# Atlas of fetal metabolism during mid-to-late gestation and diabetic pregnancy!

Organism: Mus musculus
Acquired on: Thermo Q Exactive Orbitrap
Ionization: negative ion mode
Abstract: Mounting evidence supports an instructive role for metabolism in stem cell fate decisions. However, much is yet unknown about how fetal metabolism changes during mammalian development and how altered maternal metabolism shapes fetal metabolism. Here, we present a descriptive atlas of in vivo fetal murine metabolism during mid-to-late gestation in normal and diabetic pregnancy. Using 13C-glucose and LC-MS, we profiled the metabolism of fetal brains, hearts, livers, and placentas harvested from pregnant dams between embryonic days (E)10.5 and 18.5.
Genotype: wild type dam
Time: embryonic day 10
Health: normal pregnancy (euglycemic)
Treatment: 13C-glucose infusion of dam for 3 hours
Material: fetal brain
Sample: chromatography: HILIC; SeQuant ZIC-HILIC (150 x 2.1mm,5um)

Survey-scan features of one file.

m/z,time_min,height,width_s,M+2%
336.8672,10.54,5.3e4,13,-
158.9332,10.54,5.2e4,24,-
238.9004,10.54,4.4e4,21,-
314.8851,10.54,3.9e4,17,-
152.9163,10.54,3.8e4,21,-
79.9556,10.54,3.6e4,24,-
175.9361,10.54,3.3e4,17,-
306.9972,10.54,3.2e4,17,-
238.8902,10.54,3.1e4,13,-
176.9318,10.54,3.1e4,13,-
296.9212,10.54,2.5e4,13,-
218.9434,10.54,2.5e4,13,-
134.9146,10.54,2.5e4,21,-
345.0236,10.54,2.4e4,13,-
282.9526,10.54,2.4e4,17,-
304.9814,10.54,2.1e4,13,-
192.9089,10.54,2.0e4,21,-
254.8655,10.54,1.9e4,21,-
136.9513,10.54,1.9e4,13,-
256.8994,10.54,1.6e4,17,-
275.0168,10.54,1.5e4,20,-
218.9131,10.54,1.5e4,13,-
294.8952,10.54,1.5e4,13,-
260.8823,10.54,1.4e4,21,-
117.0394,10.54,1.0e4,27,-
224.9054,10.54,1.0e4,13,-
272.9138,10.60,1.3e5,24,-
182.9901,10.60,8.6e4,94,-
194.8536,10.60,8.2e4,13,-
136.9387,10.60,4.0e4,24,-
271.9244,10.60,3.6e4,27,-
184.9877,10.60,2.8e4,87,-
185.0806,10.60,2.1e4,415,-
374.8982,10.60,1.8e4,13,-
265.4668,10.60,1.6e4,17,-
485.9701,10.65,2.2e5,21,-
288.9866,10.65,1.8e5,17,-
487.9769,10.65,1.7e5,21,16
486.9735,10.65,1.2e5,21,-
348.9019,10.65,1.0e5,27,13
182.9378,10.65,8.0e4,17,-
509.9454,10.65,5.7e4,21,-
194.8990,10.65,4.7e4,13,-
602.9029,10.65,4.6e4,21,32
508.9424,10.65,4.4e4,21,-
254.4697,10.65,3.8e4,21,-
580.9346,10.65,2.8e4,21,-
254.9905,10.65,2.8e4,14,-
184.9345,10.65,2.6e4,34,-
253.9682,10.65,2.6e4,24,-
700.8813,10.65,2.4e4,17,-
173.0333,10.65,2.2e4,14,-
86.0233,10.65,1.7e4,82,-
158.0083,10.65,1.5e4,45,-
426.8794,10.65,1.5e4,17,-
128.0704,10.65,1.4e4,177,-
158.9237,10.65,1.4e4,21,-
112.9979,10.65,9.6e3,118,-
173.1173,10.65,9.6e3,73,-
125.0231,10.65,9.4e3,55,-
251.9611,10.71,2.3e5,21,-
131.0247,10.71,1.4e5,21,-
85.0281,10.71,1.2e5,21,-
177.0216,10.71,1.1e5,21,-
442.0159,10.71,9.1e4,21,21
112.0107,10.71,8.2e4,21,-
507.9388,10.71,7.2e4,21,-
402.9940,10.71,6.3e4,21,20
252.9649,10.71,5.7e4,21,-
132.0281,10.71,5.6e4,21,-
253.4665,10.71,4.5e4,21,-
113.0141,10.71,3.8e4,21,-
86.0314,10.71,3.6e4,17,-
300.9497,10.71,3.3e4,24,-
624.8876,10.71,3.3e4,21,-
290.9672,10.71,3.3e4,14,-
520.9055,10.71,2.8e4,17,-
114.0181,10.71,1.7e4,107,-
252.9591,10.71,1.5e4,17,-
447.0327,10.71,1.4e4,14,-
323.0277,10.71,1.4e4,21,-
406.0035,10.71,1.1e4,17,-
195.0323,10.77,1.5e5,45,-
182.8965,10.77,9.4e4,41,-
372.9699,10.77,4.7e4,17,-
189.0395,10.77,4.2e4,25,-
360.0235,10.77,4.0e4,14,-
187.0236,10.77,3.9e4,21,-
526.9091,10.77,3.8e4,24,-
111.0186,10.77,3.5e4,62,-
230.9990,10.77,1.7e4,38,-
183.0283,10.82,9.5e4,59,-
366.0255,10.82,5.1e4,17,-
191.0875,10.82,4.8e4,35,-
191.0474,10.82,3.6e4,49,-
136.0139,10.82,3.5e4,25,-
191.0277,10.82,3.5e4,38,-
372.0458,10.82,3.0e4,14,-
155.0084,10.82,2.4e4,21,-
367.0291,10.82,2.3e4,17,-
369.0357,10.82,2.2e4,14,-
96.9649,10.82,1.5e4,66,-
190.9846,10.82,1.2e4,28,-
85.0111,10.82,9.6e3,66,-
209.0082,10.88,1.1e5,17,-
262.0563,10.88,9.7e4,21,-
189.1236,10.88,3.0e4,21,-
191.0545,10.88,1.4e4,17,-
217.0348,10.88,1.3e4,28,-
314.0182,10.88,1.2e4,21,-
175.9454,10.88,1.2e4,74,-
252.9237,10.94,1.0e5,56,-
338.9879,10.94,6.5e4,31,-
345.0080,10.94,3.6e4,28,-
234.9130,10.94,3.6e4,59,-
330.9010,10.94,3.4e4,56,-
157.0130,10.94,3.2e4,17,-
182.9308,10.94,3.1e4,38,-
244.0456,10.94,2.3e4,21,-
348.9114,10.94,2.2e4,49,-
312.8904,10.94,2.1e4,31,-
340.9946,10.94,2.1e4,28,-
406.0336,10.94,1.2e4,70,-
236.9020,10.94,1.2e4,24,-
412.8814,10.94,9.5e3,17,-
356.8606,10.94,9.3e3,38,-
481.9761,11.00,2.3e5,28,12
251.4691,11.00,1.1e5,28,-
183.0033,11.00,8.3e4,17,-
183.0305,11.00,7.9e4,42,-
205.0343,11.00,7.7e4,25,-
139.0136,11.00,6.8e4,17,-
503.9436,11.00,6.1e4,28,-
251.0407,11.00,4.7e4,28,-
341.9979,11.00,3.2e4,28,-
264.9747,11.00,2.6e4,24,-
190.9879,11.00,2.5e4,24,-
185.0288,11.00,2.5e4,62,-
191.0908,11.00,2.5e4,38,-
154.9642,11.00,2.2e4,25,-
260.4746,11.00,2.2e4,24,-
190.9511,11.00,2.0e4,21,-
300.4574,11.00,2.0e4,24,-
195.9914,11.00,1.7e4,31,-
484.9858,11.00,1.7e4,24,-
486.9925,11.00,1.6e4,14,-
273.0229,11.00,1.4e4,21,-
270.9341,11.00,1.4e4,59,-
402.0102,11.00,1.3e4,17,-
267.0060,11.00,1.2e4,14,-
271.0219,11.00,1.2e4,17,-
370.9995,11.00,1.1e4,14,-
253.9232,11.00,1.0e4,45,-
330.0388,11.00,1.0e4,59,-
131.0812,11.06,2.0e5,28,-
402.0549,11.06,7.8e4,17,-
286.0675,11.06,6.6e4,17,-
139.9976,11.06,4.3e4,21,-
326.0597,11.06,3.6e4,17,-
305.0473,11.06,3.3e4,28,-
248.0229,11.06,3.1e4,35,-
189.0721,11.06,2.4e4,24,-
140.0704,11.06,2.1e4,293,-
251.0281,11.06,1.5e4,24,-
503.9589,11.06,1.4e4,17,-
203.0186,11.06,1.4e4,21,-
227.0699,11.06,1.4e4,28,-
205.0500,11.06,1.3e4,21,-
204.0324,11.06,1.1e4,21,-
623.9030,11.06,1.1e4,21,-
156.0290,11.06,9.8e3,35,-
172.0241,11.06,8.8e3,35,-
294.9046,11.11,1.4e4,87,-
232.9014,11.11,1.3e4,91,-
138.9457,11.11,1.1e4,70,-
294.9928,11.17,7.4e4,21,28
304.0604,11.17,6.3e4,21,-
190.9913,11.17,3.5e4,24,-
293.9967,11.17,2.1e4,38,-
96.9936,11.17,1.9e4,70,-
213.0007,11.17,1.6e4,42,-
137.9490,11.17,1.1e4,63,-
96.9715,11.17,1.1e4,56,-
161.0079,11.23,2.1e5,17,-
422.0866,11.23,5.6e4,17,-
260.8918,11.23,2.4e4,66,-
370.0196,11.23,2.4e4,28,-
187.1194,11.23,2.2e4,21,-
94.9822,11.23,1.1e4,46,-
230.9036,11.23,1.0e4,56,-
198.0145,11.29,3.4e4,17,-
238.9097,11.29,3.2e4,77,-
105.9345,11.29,2.6e4,422,-
238.8968,11.29,2.1e4,67,-
174.9167,11.29,2.0e4,77,-
126.0295,11.29,1.7e4,28,-
123.9451,11.29,1.3e4,86,-
307.9947,11.29,1.3e4,63,-
330.9130,11.29,1.0e4,46,-
158.9428,11.35,1.0e5,77,-
